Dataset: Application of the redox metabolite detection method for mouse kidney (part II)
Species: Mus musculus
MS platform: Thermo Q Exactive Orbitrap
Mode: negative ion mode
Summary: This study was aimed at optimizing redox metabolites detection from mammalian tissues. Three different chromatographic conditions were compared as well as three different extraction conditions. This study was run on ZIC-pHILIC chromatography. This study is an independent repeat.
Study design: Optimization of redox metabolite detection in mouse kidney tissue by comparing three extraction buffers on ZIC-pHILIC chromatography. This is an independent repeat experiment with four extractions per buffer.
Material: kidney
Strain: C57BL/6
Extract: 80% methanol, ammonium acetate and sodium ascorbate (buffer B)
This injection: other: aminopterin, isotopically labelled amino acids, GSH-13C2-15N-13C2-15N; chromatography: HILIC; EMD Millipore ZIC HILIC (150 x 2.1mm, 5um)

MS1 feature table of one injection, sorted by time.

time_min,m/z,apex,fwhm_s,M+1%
16.73,194.082,7.1e4,13,-
16.75,235.121,4.7e4,14,-
16.78,278.850,4.7e4,6,-
16.80,145.123,5.5e4,61,-
16.80,239.140,5.3e4,9,-
16.83,166.054,1.6e5,105,-
16.83,388.854,6.3e4,4,-
16.83,296.883,5.9e4,6,-
16.83,105.056,5.0e4,18,-
16.85,155.071,4.8e4,33,-
16.88,96.977,1.4e5,13,-
16.88,278.881,4.9e4,7,-
16.93,176.942,6.0e4,16,-
16.95,138.942,1.2e5,335,-
16.95,288.886,5.8e4,7,-
16.98,150.938,5.3e4,9,-
16.98,194.940,5.1e4,46,-
17.00,116.924,5.4e4,6,-
17.03,197.958,5.0e4,36,-
17.05,103.040,5.6e4,42,-
17.05,116.080,4.7e4,66,-
17.08,115.004,5.3e4,19,-
17.08,111.045,5.0e4,18,-
17.10,352.895,5.1e4,10,-
17.10,147.030,5.0e4,34,-
17.10,520.810,4.7e4,3,-
17.15,116.924,5.1e4,9,-
17.18,332.897,1.2e5,93,-
17.18,212.879,5.4e4,19,-
17.20,200.174,5.4e4,39,-
17.23,406.903,2.8e5,214,-
17.23,392.863,9.6e4,24,-
17.28,169.087,5.5e4,6,-
17.28,159.066,4.9e4,94,-
17.30,265.148,4.9e4,10,-
17.35,227.071,5.7e4,15,-
17.35,99.009,5.2e4,55,-
17.38,288.895,6.5e4,9,-
17.38,110.025,5.5e4,24,-
17.38,191.020,4.7e4,6,-
